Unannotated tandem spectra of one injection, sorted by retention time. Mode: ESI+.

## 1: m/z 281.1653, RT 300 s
mz: [65.0387,93.0351,121.0288,122.0306,123.0345,149.0233,150.0263,151.0286,205.0869,206.0896,207.0916,239.1838,281.1646]
relInt: [1,1,4,4,3,54,86,100,5,5,13,1,24]

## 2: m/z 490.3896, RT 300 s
mz: [57.0712,59.0651,83.0853,100.1132,361.1605,391.3105,455.3697,473.2828,490.3852]
relInt: [1,1,2,28,11,8,28,17,100]

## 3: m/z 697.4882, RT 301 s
mz: [146.9816,474.4642,514.4604,638.4532]
relInt: [2,2,59,100]

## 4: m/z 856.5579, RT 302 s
mz: [184.0733,653.5258,671.5012,671.5430,671.5688,769.4698,774.4969,780.5568,796.4917,796.5172,797.5457,798.5693,820.5814,856.5613]
relInt: [3,2,13,1,1,1,1,6,2,2,1,16,1,100]

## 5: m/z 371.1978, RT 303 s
mz: [55.0522,59.0629,88.1143,111.0436,129.0530,147.0658,199.0673,241.1894,268.9805,336.3342,353.3085,354.3307,354.3838,371.1958]
relInt: [5,100,13,22,47,4,9,18,14,12,13,13,13,57]

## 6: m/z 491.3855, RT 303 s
mz: [59.0625,83.0929,100.1125,101.0687,101.1080,357.3058,362.1823,362.2027,408.2051,418.2583,447.3838,474.3125,474.3318,491.3858]
relInt: [28,2,1,1,10,5,3,2,2,5,1,10,3,100]

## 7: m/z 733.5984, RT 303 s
mz: [184.0717,301.1418,455.3170,548.4578,548.4815,592.4999,592.5224,616.1821,674.2421,675.4432,675.5385]
relInt: [25,4,14,4,5,3,2,5,3,1,100]

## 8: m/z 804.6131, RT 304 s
mz: [184.0722,339.2925,340.2896,385.2762,386.2655,413.2645,414.2693,619.5278,621.4786,663.4968,745.4813,786.5126,786.5522,786.5840]
relInt: [63,24,15,12,12,94,100,51,13,21,8,8,12,8]

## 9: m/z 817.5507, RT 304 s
mz: [163.1099,179.1078,219.1730,364.1847,433.2293,470.2272,505.2321,526.2866,576.2684,632.3337,688.3900,744.4637,800.5238,817.5421]
relInt: [5,3,14,3,2,10,3,6,8,15,46,18,10,100]

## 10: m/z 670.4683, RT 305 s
mz: [119.0841,239.2362,263.1239,367.2902,373.3541,385.2945,481.3885,501.3621,519.3685,533.3482,635.4972,653.3801,653.4489,670.4738]
relInt: [20,15,3,5,3,43,3,24,83,2,4,5,100,94]

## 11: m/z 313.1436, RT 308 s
mz: [57.0723,65.0415,71.0859,83.0891,91.0551,109.1067,113.0685,121.0298,149.0225,165.1216,205.0858,239.0746,257.2526,313.1447]
relInt: [2,1,1,2,78,1,1,1,100,3,31,3,2,32]

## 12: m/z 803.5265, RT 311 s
mz: [184.0729,185.0717,311.2533,312.2601,339.2893,378.3127,385.2758,413.2667,475.2901,743.4768,785.5049,785.5345,785.5699,803.5349]
relInt: [11,2,3,2,42,3,17,49,2,1,4,4,4,100]

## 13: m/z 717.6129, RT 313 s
mz: [124.9985,166.0638,184.0721,185.0747,439.3588,523.4827,602.5327,699.6007,700.4872,707.5302,707.5464,715.2233,717.6094]
relInt: [1,1,52,3,1,1,1,2,1,1,1,1,100]

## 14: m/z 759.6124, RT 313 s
mz: [184.0722,574.4854,618.5246,701.5626,759.6080]
relInt: [21,2,2,100,21]

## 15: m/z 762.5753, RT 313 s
mz: [184.0731,704.5228,762.5751]
relInt: [16,100,22]

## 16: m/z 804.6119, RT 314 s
mz: [184.0727,339.2879,340.2935,385.2774,386.2740,413.2667,414.2681,619.5076,619.5317,704.5254,786.5039,786.5447,787.5470,804.6084]
relInt: [15,4,3,2,2,4,5,1,1,8,1,2,1,100]

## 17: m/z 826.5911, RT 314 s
mz: [184.0725,325.2724,327.2936,339.2926,373.2771,385.2755,387.2910,549.4844,641.5300,641.5775,768.5738,808.5811,809.5374,826.5883]
relInt: [12,5,1,2,2,2,4,24,2,1,1,42,7,100]

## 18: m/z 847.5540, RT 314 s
mz: [361.2742,365.3026,385.2746,387.2883,389.3054,664.4924,705.5305,760.4303,787.5200,788.4985,789.6135,830.5032,830.5536,847.5610]
relInt: [21,7,4,5,40,4,10,4,5,7,5,4,5,100]

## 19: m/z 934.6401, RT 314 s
mz: [415.1797,471.2355,527.3010,563.2225,581.2452,619.2878,637.3059,675.3566,693.3686,731.4147,749.4263,805.4930,861.5548,934.6421]
relInt: [4,6,10,3,4,4,8,5,12,10,23,7,4,100]

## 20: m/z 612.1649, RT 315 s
mz: [207.0315,223.0653,266.9940,281.0488,297.0824,355.0701,373.0686,457.0058,487.0464,577.5118,577.5406,595.1257,595.1600,595.4528]
relInt: [19,21,10,100,47,59,10,8,10,7,10,18,7,6]

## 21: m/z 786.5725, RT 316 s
mz: [184.0718,367.3387,385.3481,402.3737,601.5018,601.5231,627.5362,645.5343,645.5550,726.5031,728.5186,768.5471,768.5770,786.5679]
relInt: [17,15,6,11,2,2,2,1,2,2,74,6,5,100]

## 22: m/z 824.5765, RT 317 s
mz: [184.0719,337.2726,338.2781,339.2871,340.2909,387.2892,388.2928,389.3079,551.5003,639.5529,652.5328,766.5373,806.5661,824.5700]
relInt: [9,1,1,15,13,9,11,1,1,21,1,6,12,100]

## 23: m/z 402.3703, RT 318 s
mz: [109.1015,121.1019,133.1006,135.1169,147.1166,149.1320,159.1196,161.1326,255.2194,257.2195,285.2598,367.3362,385.3457,402.3730]
relInt: [3,2,3,3,3,4,2,4,2,3,5,100,12,16]

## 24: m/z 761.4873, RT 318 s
mz: [179.1058,184.0736,219.1740,325.2754,339.2881,575.5016,576.5065,632.3329,688.3981,703.5367,704.5255,743.5356,744.4543,744.4809]
relInt: [2,3,37,4,4,10,100,14,18,2,2,2,6,2]

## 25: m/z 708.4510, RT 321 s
mz: [88.1126,184.0728,185.0751,186.0773,523.4710,593.5126,621.3491,652.4578,690.5538,690.5728,691.5047,704.5057,705.5350,708.4535]
relInt: [9,37,5,5,58,3,6,1,1,2,1,2,2,100]

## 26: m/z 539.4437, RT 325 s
mz: [133.1058,149.0954,189.0898,191.1094,206.1118,208.1296,235.0958,252.1205,521.4278,521.5212,522.4130,522.4394,522.4984,539.4374]
relInt: [9,16,15,34,10,21,24,29,12,16,62,39,12,100]

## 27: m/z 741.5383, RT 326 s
mz: [184.0733,313.2721,314.2769,547.4703,569.4498,600.5076,682.4763,693.4522,694.4336,723.5114,724.5220,730.5370,731.5405,741.5378]
relInt: [21,54,52,5,9,5,4,13,3,3,20,100,22,70]

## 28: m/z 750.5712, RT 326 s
mz: [184.0738,478.3344,496.3419,565.5423,567.4421,692.5211,730.5472,750.5618]
relInt: [24,1,7,2,1,100,2,78]

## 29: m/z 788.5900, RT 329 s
mz: [184.0734,313.2744,599.5056,603.5280,730.5408,771.5239,788.5898]
relInt: [14,2,25,2,100,3,21]

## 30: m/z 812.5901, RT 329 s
mz: [184.0737,625.5200,626.5226,627.5286,754.5411,794.5858]
relInt: [13,7,9,51,100,2]

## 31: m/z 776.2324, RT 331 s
mz: [223.0632,266.9987,281.0515,297.0815,341.0181,355.0703,371.1021,429.0894,445.1201,503.1059,519.1406,718.5361,741.1952,776.2339]
relInt: [7,8,20,7,18,43,44,24,25,19,6,13,19,100]

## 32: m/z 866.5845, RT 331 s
mz: [184.0744,339.2888,361.2749,363.2899,365.3057,387.2902,389.3034,391.3214,413.3051,589.5181,677.5395,808.5822,831.5564,849.5615]
relInt: [6,12,5,40,47,41,42,8,9,100,6,25,13,56]

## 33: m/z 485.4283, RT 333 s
mz: [59.0631,181.1218,313.2644,376.3599,384.3535,418.3809,432.3986,436.3966,450.3936,450.4271,450.4510,468.4045,468.4458,485.4332]
relInt: [22,2,3,1,3,2,2,3,3,4,2,6,4,100]

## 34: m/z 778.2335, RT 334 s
mz: [184.0724,355.0703,357.0695,371.1022,373.0999,447.1194,505.1065,573.4875,595.4697,719.4622,719.5389,720.5428,743.2001,778.2304]
relInt: [23,12,12,13,13,9,8,12,51,55,14,100,15,96]

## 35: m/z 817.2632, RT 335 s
mz: [184.0719,313.2733,314.2773,339.2888,340.2928,363.2897,364.2929,389.3036,390.3089,628.5327,730.5420,759.5645,782.5431,800.5475]
relInt: [22,43,32,62,55,54,49,33,38,35,52,50,32,100]

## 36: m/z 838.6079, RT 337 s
mz: [184.0725,652.5342,653.5435,697.5087,780.5526,838.5957]
relInt: [12,1,9,1,100,26]

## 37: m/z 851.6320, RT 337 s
mz: [184.0714,185.0748,339.3021,573.3065,577.5176,578.5344,651.5369,652.5391,669.4779,791.5251,792.5757,793.5596,793.6334,833.5819]
relInt: [29,3,3,8,4,3,4,17,3,3,9,100,3,5]

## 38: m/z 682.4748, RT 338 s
mz: [132.1415,237.2234,262.2542,322.2126,361.2741,396.2612,541.4594,566.2501,622.3108,664.4595,664.4723,665.4295,665.4471,682.4813]
relInt: [2,3,3,14,41,3,9,4,5,4,3,7,2,100]

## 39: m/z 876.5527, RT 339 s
mz: [102.1285,184.0702,339.2892,390.3007,599.5078,614.5280,616.5320,693.4651,693.5021,775.5352,775.5735,817.4713,859.5339,876.5620]
relInt: [6,6,72,8,44,5,5,9,10,17,8,11,5,100]

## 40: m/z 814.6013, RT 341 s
mz: [184.0735,625.5236,627.5359,629.5422,756.5550,814.5970]
relInt: [22,2,1,3,94,100]

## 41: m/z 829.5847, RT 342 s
mz: [184.0727,219.1754,551.5098,552.5019,552.5386,624.5076,644.5114,644.5571,645.4891,646.4892,769.4897,770.4785,770.5095,812.5538]
relInt: [100,6,8,45,10,11,5,6,7,41,6,34,12,7]

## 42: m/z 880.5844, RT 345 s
mz: [184.0704,377.3050,379.3169,379.3348,387.2847,389.3048,601.4963,602.5162,603.5356,780.5598,863.5529,863.5980,863.6378,880.5872]
relInt: [12,1,2,1,2,1,1,1,18,3,3,1,1,100]

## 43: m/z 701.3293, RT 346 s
mz: [166.0549,184.0715,185.0747,539.5074,560.4674,684.4866]
relInt: [2,100,2,8,69,9]

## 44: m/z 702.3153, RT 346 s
mz: [125.0011,184.0728,282.2798,428.2832,522.5309,561.4874,665.9056,684.5125,684.5715,684.6096,685.5220,685.5649]
relInt: [4,100,12,5,3,10,4,3,3,19,3,27]

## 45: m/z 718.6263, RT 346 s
mz: [86.0975,124.9986,184.0727,185.0750,538.5211,556.5300,700.6152,718.6207]
relInt: [1,2,75,1,3,5,2,100]

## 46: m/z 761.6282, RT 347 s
mz: [184.0725,575.5052,576.5043,577.5194,685.5656,703.5764,761.6279]
relInt: [23,1,13,23,1,100,15]

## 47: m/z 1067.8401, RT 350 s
mz: [184.0730,666.4852,666.4983,703.5753,704.5726,705.5983,706.5170,706.5444,707.5486,725.5587,726.5551,726.5854,728.5181,1067.8534]
relInt: [30,13,17,100,45,10,9,40,19,71,39,15,19,17]

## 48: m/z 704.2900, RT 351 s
mz: [86.0969,124.9994,184.0725,185.0757,686.5676,702.3331]
relInt: [2,5,100,39,11,5]

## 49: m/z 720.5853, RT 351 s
mz: [125.0010,184.0727,185.0754,238.2526,251.2365,336.2302,385.2738,508.2865,558.5372,579.4768,605.5481,720.5823]
relInt: [1,28,3,1,1,5,13,1,1,3,1,100]

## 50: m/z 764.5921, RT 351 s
mz: [184.0725,577.5177,578.5230,579.5254,623.5039,706.5383]
relInt: [20,8,10,50,20,100]

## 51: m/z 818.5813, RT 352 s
mz: [184.0722,219.1736,220.1817,313.2757,337.2819,339.2883,365.3053,367.3211,471.2306,629.5562,783.5519,801.5629,815.9802,818.5727]
relInt: [13,1,1,1,1,18,17,1,1,2,3,7,1,100]

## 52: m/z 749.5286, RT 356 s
mz: [184.0724,185.0761,339.2832,564.4991,577.5180,578.5279,749.5226]
relInt: [47,13,2,5,100,2,6]

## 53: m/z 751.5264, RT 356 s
mz: [184.0692,476.3115,478.3319,479.3397,504.3530,549.4775,566.5161,568.5099,579.4923,579.5308,610.4954,640.2560,692.5109,751.5287]
relInt: [2,11,9,3,2,4,4,3,3,15,3,3,3,100]

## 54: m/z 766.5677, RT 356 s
mz: [184.0733,577.5207,625.5123,749.5309,766.5775]
relInt: [21,75,3,6,100]

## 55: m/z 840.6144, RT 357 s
mz: [184.0735,651.5166,651.5336,652.5458,653.5543,654.5394,654.5522,655.5527,699.6000,755.5305,755.5577,782.5696,822.6289,840.6114]
relInt: [12,1,2,1,3,1,1,12,1,1,1,21,1,100]

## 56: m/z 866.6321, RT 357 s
mz: [184.0719,807.5665,808.5726,866.6307]
relInt: [13,1,13,100]

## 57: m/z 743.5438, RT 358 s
mz: [146.9817,184.0732,185.0758,476.3122,478.3333,549.4875,571.4714,572.4771,684.5455,695.4601,696.4715,732.5521,733.5541]
relInt: [3,43,4,2,2,4,12,1,1,16,4,100,18]

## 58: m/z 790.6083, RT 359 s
mz: [184.0737,369.3530,603.5377,604.5413,605.5430,649.5204,732.5558,733.5570,790.5991]
relInt: [15,2,1,2,8,4,100,1,21]

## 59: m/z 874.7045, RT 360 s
mz: [184.0741,367.1846,534.2931,614.5527,732.5522,733.5644,734.5740,754.5438,787.4651,788.4513,814.5511,816.5950,830.5511,874.7008]
relInt: [15,2,2,2,100,3,1,2,8,2,12,31,4,60]

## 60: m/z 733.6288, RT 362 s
mz: [86.0980,125.0002,166.0628,184.0732,185.0757,495.3300,496.3420,497.3438,550.4919,731.2191]
relInt: [4,9,2,100,46,2,1,2,2,11]

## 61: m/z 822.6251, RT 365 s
mz: [184.0724,185.0755,623.5053,637.5302,764.5599]
relInt: [100,7,11,92,12]

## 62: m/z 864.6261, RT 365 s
mz: [184.0722,522.5263,540.5366,587.5364,604.5287,604.5640,679.5648,680.5722,702.5893,723.5389,782.5449,782.5795,806.5698,846.6430]
relInt: [14,23,50,6,3,2,75,3,4,14,5,9,100,3]

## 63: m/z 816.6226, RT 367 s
mz: [184.0734,341.3041,627.5327,629.5385,631.5513,758.5693,759.5721,782.5657,783.5685,799.5547]
relInt: [18,2,31,1,3,100,2,3,2,4]

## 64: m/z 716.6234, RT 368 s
mz: [184.0729,264.2676,280.3212,282.2794,298.3304,506.5563,518.5524,520.5670,536.5641,554.5781,575.4999,698.6152,699.5787,716.6182]
relInt: [47,19,19,2,2,2,11,2,47,6,9,100,2,35]

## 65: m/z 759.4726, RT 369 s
mz: [86.0979,124.9999,166.0626,184.0726,184.9607,185.0752,496.3380,497.3435,576.5051,757.1497]
relInt: [4,9,2,100,3,43,2,3,3,15]

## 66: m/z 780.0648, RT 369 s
mz: [146.9808,184.0716,575.5040,591.5350,597.4833,638.5437,639.5555,721.4767,722.5594,758.5724,759.5742,760.5778,763.5451]
relInt: [7,18,12,25,48,5,100,61,6,17,32,17,3]

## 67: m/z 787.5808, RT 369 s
mz: [184.0725,185.0771,186.0788,602.5225,603.5322,624.5040,645.4949,646.4946,646.5468,682.5504,744.4664,758.5503,782.5712,787.5830]
relInt: [8,3,3,10,39,1,1,6,3,1,3,2,4,100]

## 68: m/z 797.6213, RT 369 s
mz: [124.9995,184.0734,185.0765,341.2998,612.5435,738.4598,780.5500,797.6099]
relInt: [1,19,1,1,1,1,1,100]

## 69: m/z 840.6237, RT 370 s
mz: [184.0731,653.5467,654.5563,655.5579,656.5629,699.5357,782.5712,783.5729]
relInt: [12,13,18,100,1,3,93,2]

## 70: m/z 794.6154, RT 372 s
mz: [184.0728,185.0760,186.0768,313.2693,339.2894,341.3050,605.5439,625.5250,647.4992,758.5714,759.5637,777.5656,780.5487,781.5605]
relInt: [100,21,8,5,79,84,5,4,5,22,18,37,22,4]

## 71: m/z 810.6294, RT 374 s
mz: [125.0000,184.0728,185.0759,186.0775,625.5193,808.0048]
relInt: [5,100,50,22,7,9]

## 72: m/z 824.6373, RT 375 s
mz: [184.0724,551.5007,599.4998,600.5068,625.5216,639.5457,683.5624,766.5692,806.5818,824.6354]
relInt: [14,1,1,5,2,13,2,2,1,100]

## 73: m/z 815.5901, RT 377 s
mz: [628.5358,629.5469,630.5542,631.5588]
relInt: [2,11,100,1]

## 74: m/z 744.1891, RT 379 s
mz: [184.0734,185.0749,313.2746,314.2777,315.2802,316.2845,317.2993,575.5041,599.5067,600.5096,601.5159,602.5168,603.5152,629.5294]
relInt: [23,4,3,6,5,3,1,19,6,8,36,29,100,2]

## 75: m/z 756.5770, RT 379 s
mz: [184.0737,329.3290,601.5113,614.5584,615.5587,616.5655,756.5831]
relInt: [11,7,1,1,80,1,100]

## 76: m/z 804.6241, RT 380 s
mz: [184.0733,619.5611,649.5219,746.5715]
relInt: [16,2,2,100]

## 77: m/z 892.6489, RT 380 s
mz: [184.0737,615.5662,809.5911,834.6046,835.6057,892.6472]
relInt: [16,1,1,90,2,100]

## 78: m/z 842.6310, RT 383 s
mz: [184.0731,655.5677,656.5681,657.5724,701.5561,784.5862,785.5909,842.6247]
relInt: [17,2,3,17,1,44,1,100]

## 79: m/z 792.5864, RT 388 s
mz: [184.0732,339.2900,356.2962,605.5494,606.5533,607.5585,651.5348,652.5421,734.5713,790.0463,792.5759]
relInt: [23,1,1,3,4,22,100,3,35,1,92]

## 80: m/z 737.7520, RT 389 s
mz: [124.9989,184.0724,185.0755,186.0771,187.0802,735.2303]
relInt: [3,100,52,41,6,4]

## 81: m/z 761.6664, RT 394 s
mz: [86.0977,124.9999,184.0728,184.8571,184.9661,185.0747,496.3383,497.3422,505.3465,523.3579,578.5237,759.1604]
relInt: [5,12,100,9,4,78,3,4,2,3,4,28]

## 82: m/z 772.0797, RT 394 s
mz: [146.9794,184.0727,185.0771,186.0812,577.5144,578.5221,599.4968,600.5084,723.4948,724.4961,760.5843,761.5845,762.5899,772.0748]
relInt: [2,70,8,2,3,2,10,9,13,11,90,100,15,18]

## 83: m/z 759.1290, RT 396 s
mz: [124.9994,184.0725,185.0759,605.5451,616.5229,618.5192,618.5894,756.5643,757.5673]
relInt: [3,100,18,3,2,4,8,4,3]

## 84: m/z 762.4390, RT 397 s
mz: [86.0972,124.9998,184.0726,185.0755,186.0773,577.5189,760.1608]
relInt: [3,6,100,57,32,7,12]

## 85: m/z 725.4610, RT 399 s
mz: [203.1797,266.2849,269.2263,279.2688,280.2726,361.2743,362.2781,364.2618,365.2657,484.2835,485.2877,583.5095,584.5130,707.5227]
relInt: [7,7,6,7,6,89,100,79,67,10,15,7,72,14]

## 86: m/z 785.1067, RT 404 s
mz: [184.0725,185.0758,186.0753,600.5051,643.5856,644.5911,760.5750,783.0831]
relInt: [60,11,3,15,39,100,4,3]

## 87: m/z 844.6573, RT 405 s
mz: [184.0729,786.6021,787.6071,844.6498]
relInt: [13,100,3,29]

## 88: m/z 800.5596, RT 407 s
mz: [184.0721,385.2738,416.2924,508.2776,577.5180,615.5666,627.5298,659.5387,659.5730,740.5599,757.5254,782.5702,792.5660,800.5662]
relInt: [4,15,10,2,1,5,1,6,2,2,1,1,1,100]

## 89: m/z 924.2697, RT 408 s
mz: [184.0730,281.0504,341.0189,355.0700,371.1035,429.0904,445.1178,503.1150,519.1415,836.6140,836.6474,837.6227,889.2281,924.2716]
relInt: [4,5,7,25,21,19,14,4,3,3,4,34,9,100]

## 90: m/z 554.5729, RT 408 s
mz: [252.2687,264.2685,265.2730,268.3236,279.3176,280.3226,282.2804,298.3334,506.5515,518.5524,536.5639,554.5704]
relInt: [3,38,2,3,1,35,4,4,3,11,100,22]

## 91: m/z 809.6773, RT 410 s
mz: [124.9999,184.0731,185.0761,791.6403,807.0659]
relInt: [3,100,2,8,4]

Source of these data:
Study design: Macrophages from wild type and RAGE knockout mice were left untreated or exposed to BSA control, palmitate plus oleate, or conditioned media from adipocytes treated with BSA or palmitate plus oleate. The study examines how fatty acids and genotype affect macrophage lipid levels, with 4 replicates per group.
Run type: pooled QC
Method: QTOF positive mode
Dataset: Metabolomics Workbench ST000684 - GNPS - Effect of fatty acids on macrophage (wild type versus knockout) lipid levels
